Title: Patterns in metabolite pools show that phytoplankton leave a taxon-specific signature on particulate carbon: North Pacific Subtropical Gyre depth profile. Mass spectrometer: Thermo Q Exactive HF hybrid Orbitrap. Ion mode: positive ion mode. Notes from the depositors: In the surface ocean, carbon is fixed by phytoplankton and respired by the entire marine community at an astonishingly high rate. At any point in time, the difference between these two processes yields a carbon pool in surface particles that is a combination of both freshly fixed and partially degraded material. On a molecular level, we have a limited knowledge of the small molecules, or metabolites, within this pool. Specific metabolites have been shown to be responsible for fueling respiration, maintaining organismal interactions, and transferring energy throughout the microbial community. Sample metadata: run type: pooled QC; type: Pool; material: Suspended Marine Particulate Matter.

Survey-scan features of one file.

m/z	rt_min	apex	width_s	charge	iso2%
163.097	0.02	3.3e5	3	-	-
119.086	0.02	2.9e5	5	-	-
97.029	0.02	2.1e5	6	-	-
135.081	0.02	1.9e5	4	-	-
159.027	0.02	1.4e5	5	-	-
135.117	0.02	1.3e5	4	-	-
125.024	0.02	1.1e5	5	-	-
123.117	0.02	9.2e4	2	-	-
121.029	0.02	7.6e4	4	-	-
151.112	0.02	6.4e4	2	-	-
142.000	0.02	4.7e4	1	-	-
153.055	0.02	4.1e4	4	-	-
198.136	0.02	3.7e4	2	-	-
149.045	0.02	4.5e5	4	-	-
142.004	0.02	2.2e5	7	-	-
187.126	0.02	2.2e5	16	-	-
121.101	0.02	1.4e5	3	-	-
255.232	0.02	8.7e4	6	-	-
167.093	0.02	6.6e4	3	-	-
163.075	0.02	4.6e4	4	-	-
161.132	0.02	3.6e4	3	-	-
208.145	0.02	3.5e4	4	-	-
299.086	0.02	3.5e4	3	-	-
163.112	0.03	1.2e5	5	-	-
214.253	0.03	7.5e4	2	-	-
109.065	0.03	5.3e4	3	-	-
180.090	0.03	4.6e4	3	-	-
173.154	0.03	4.5e4	2	-	-
137.133	0.03	1.1e5	4	-	-
214.135	0.03	5.3e4	2	-	-
374.098	0.03	5.0e4	3	-	-
117.070	0.03	4.9e4	3	-	-
217.100	0.03	4.6e4	4	-	-
165.091	0.03	4.5e4	4	-	-
217.082	0.03	4.4e4	4	-	-
160.023	0.04	6.0e5	5	-	-
239.237	0.04	1.8e5	4	-	-
142.996	0.04	1.7e5	6	-	-
214.899	0.04	1.7e5	2	-	-
140.107	0.04	3.6e4	2	-	-
